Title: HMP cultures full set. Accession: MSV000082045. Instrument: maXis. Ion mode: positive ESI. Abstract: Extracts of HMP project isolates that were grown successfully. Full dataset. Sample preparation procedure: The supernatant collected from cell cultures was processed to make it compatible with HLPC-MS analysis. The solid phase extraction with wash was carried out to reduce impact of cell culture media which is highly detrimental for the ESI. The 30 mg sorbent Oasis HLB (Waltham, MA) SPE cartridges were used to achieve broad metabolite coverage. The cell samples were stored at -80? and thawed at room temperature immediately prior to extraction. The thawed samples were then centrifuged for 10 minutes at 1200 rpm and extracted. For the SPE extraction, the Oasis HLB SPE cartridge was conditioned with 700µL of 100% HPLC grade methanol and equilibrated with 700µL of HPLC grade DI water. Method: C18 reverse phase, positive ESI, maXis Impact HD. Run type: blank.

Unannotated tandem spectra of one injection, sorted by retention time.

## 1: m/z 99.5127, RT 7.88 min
{"peaks": [[78.9855, 11], [87.0097, 10], [88.0049, 47], [89.0039, 10], [93.0015, 13], [96.0098, 13], [97.0102, 100], [98.0083, 22]]}

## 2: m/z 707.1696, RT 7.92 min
{"peaks": [[167.0543, 4], [225.0448, 4], [227.0406, 5], [297.0807, 5], [299.0618, 4], [355.0655, 4], [357.0678, 8], [372.0973, 6], [447.1311, 4], [707.1699, 100]]}

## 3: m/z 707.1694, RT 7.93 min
{"peaks": [[167.0589, 4], [223.0641, 7], [225.0409, 6], [299.0657, 3], [355.0782, 4], [357.0669, 4], [371.1046, 4], [372.1019, 6], [373.0966, 6], [707.1690, 100]]}

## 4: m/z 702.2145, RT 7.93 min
{"peaks": [[223.0646, 57], [225.0444, 54], [285.0092, 49], [299.0635, 57], [355.0715, 45], [359.0299, 35], [371.1011, 100], [372.1014, 35], [429.0882, 40], [445.1173, 30]]}

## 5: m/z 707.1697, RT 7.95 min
{"peaks": [[225.0552, 7], [268.0035, 7], [281.0562, 10], [299.0596, 8], [356.0753, 10], [373.1052, 7], [374.1026, 7], [563.5116, 9], [564.5092, 11], [707.1711, 100]]}

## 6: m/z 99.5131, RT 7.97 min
{"peaks": [[74.9361, 15], [86.9356, 9], [88.0071, 34], [89.0033, 15], [94.9416, 11], [96.0089, 19], [96.9746, 10], [97.0102, 100], [98.0091, 20]]}

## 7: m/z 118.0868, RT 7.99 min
{"peaks": [[75.9259, 10], [76.9328, 22], [94.9456, 11], [100.0409, 10], [112.9468, 5], [118.0884, 100]]}

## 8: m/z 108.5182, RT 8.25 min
{"peaks": [[88.0043, 74], [96.0075, 87], [97.0110, 90], [98.0081, 85], [105.0166, 100], [106.0151, 72]]}

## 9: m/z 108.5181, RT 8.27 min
{"peaks": [[80.9510, 26], [86.9984, 25], [94.0597, 21], [95.0128, 40], [96.0103, 23], [97.0102, 100]]}

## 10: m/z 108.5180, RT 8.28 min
{"peaks": [[87.0033, 100], [88.0016, 29]]}

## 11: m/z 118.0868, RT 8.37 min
{"peaks": [[76.0396, 7], [94.9453, 15], [102.9453, 3], [106.0109, 6], [118.0878, 100]]}

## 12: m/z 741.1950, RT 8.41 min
{"peaks": [[149.0445, 17], [167.0541, 26], [225.0436, 27], [239.0969, 27], [299.0641, 100], [300.0656, 29], [301.0602, 17], [359.0274, 32], [429.0928, 22], [503.1093, 23]]}

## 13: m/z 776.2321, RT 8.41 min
{"peaks": [[167.0561, 19], [223.0659, 41], [225.0452, 69], [285.0113, 28], [299.0618, 100], [355.0713, 46], [356.0715, 21], [371.1012, 94], [429.0866, 34], [445.1258, 39]]}

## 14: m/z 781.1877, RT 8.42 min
{"peaks": [[223.0660, 6], [225.0427, 11], [299.0633, 8], [355.0679, 7], [356.0699, 4], [371.1041, 16], [372.1045, 10], [373.1039, 6], [445.1169, 4], [781.1870, 100]]}

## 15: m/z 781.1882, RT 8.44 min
{"peaks": [[292.8955, 5], [297.0874, 6], [301.0591, 8], [355.0686, 5], [357.0575, 5], [371.1142, 5], [372.1001, 10], [373.0936, 5], [693.9875, 13], [781.1853, 100]]}

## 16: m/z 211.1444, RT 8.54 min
{"peaks": [[86.0947, 12], [97.0631, 11], [97.1005, 7], [98.0597, 8], [109.0713, 7], [138.1274, 6], [139.1222, 9], [153.1514, 7], [154.0742, 6], [211.1455, 100]]}

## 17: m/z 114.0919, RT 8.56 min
{"peaks": [[90.0012, 19], [90.9482, 7], [99.0080, 11], [108.0140, 12], [110.0141, 8], [114.0932, 100]]}

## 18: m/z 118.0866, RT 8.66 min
{"peaks": [[75.0585, 10], [76.9298, 11], [94.9426, 12], [100.0426, 4], [101.0590, 6], [118.0874, 100]]}

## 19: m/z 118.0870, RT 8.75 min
{"peaks": [[76.0402, 4], [76.9345, 7], [94.9434, 17], [118.0876, 100]]}

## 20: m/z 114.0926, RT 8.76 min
{"peaks": [[86.0615, 7], [94.9980, 11], [99.0042, 26], [102.0056, 15], [108.0108, 21], [114.0919, 100]]}

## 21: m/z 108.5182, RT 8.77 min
{"peaks": [[79.0012, 94], [87.0035, 100], [98.9514, 66]]}

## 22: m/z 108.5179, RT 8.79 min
{"peaks": [[87.0036, 64], [103.9509, 71], [106.0170, 100]]}

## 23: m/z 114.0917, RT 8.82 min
{"peaks": [[91.0006, 17], [99.0091, 9], [100.0033, 10], [108.0115, 12], [114.0928, 100]]}

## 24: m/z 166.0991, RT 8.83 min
{"peaks": [[83.0630, 7], [96.0797, 11], [107.0600, 14], [120.0779, 6], [124.0863, 85], [125.0832, 21], [126.0723, 8], [149.0902, 10], [162.0037, 6], [166.0995, 100]]}

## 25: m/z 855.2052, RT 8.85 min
{"peaks": [[225.0431, 17], [285.0090, 16], [299.0614, 12], [355.0716, 20], [356.0739, 17], [357.0735, 20], [371.1067, 23], [372.1000, 17], [373.0975, 25], [855.2067, 100]]}

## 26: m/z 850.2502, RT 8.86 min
{"peaks": [[223.0662, 34], [225.0397, 36], [297.0824, 31], [299.0615, 55], [355.0721, 74], [359.0278, 26], [371.1036, 100], [372.1026, 40], [445.1201, 34], [808.0038, 32]]}

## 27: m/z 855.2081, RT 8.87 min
{"peaks": [[225.0473, 7], [299.0658, 10], [355.0715, 11], [356.0716, 14], [371.1012, 23], [372.1040, 20], [373.1040, 17], [445.1254, 13], [446.1263, 11], [855.2043, 100]]}

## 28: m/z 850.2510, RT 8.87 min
{"peaks": [[223.0655, 46], [225.0425, 55], [268.9778, 30], [285.0099, 87], [299.0646, 63], [355.0694, 65], [371.1023, 100], [372.0998, 31], [429.0885, 31], [807.9963, 56]]}

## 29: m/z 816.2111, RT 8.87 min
{"peaks": [[91.0568, 36], [149.0455, 36], [225.0497, 27], [239.0952, 68], [268.9877, 28], [285.0106, 47], [299.0612, 76], [355.0714, 100], [356.0746, 43], [359.0248, 43]]}

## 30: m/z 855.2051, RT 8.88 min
{"peaks": [[225.0423, 15], [299.0757, 15], [355.0649, 20], [356.0745, 18], [357.0718, 14], [371.1055, 44], [372.1034, 17], [445.1237, 28], [446.1324, 20], [855.2057, 100]]}
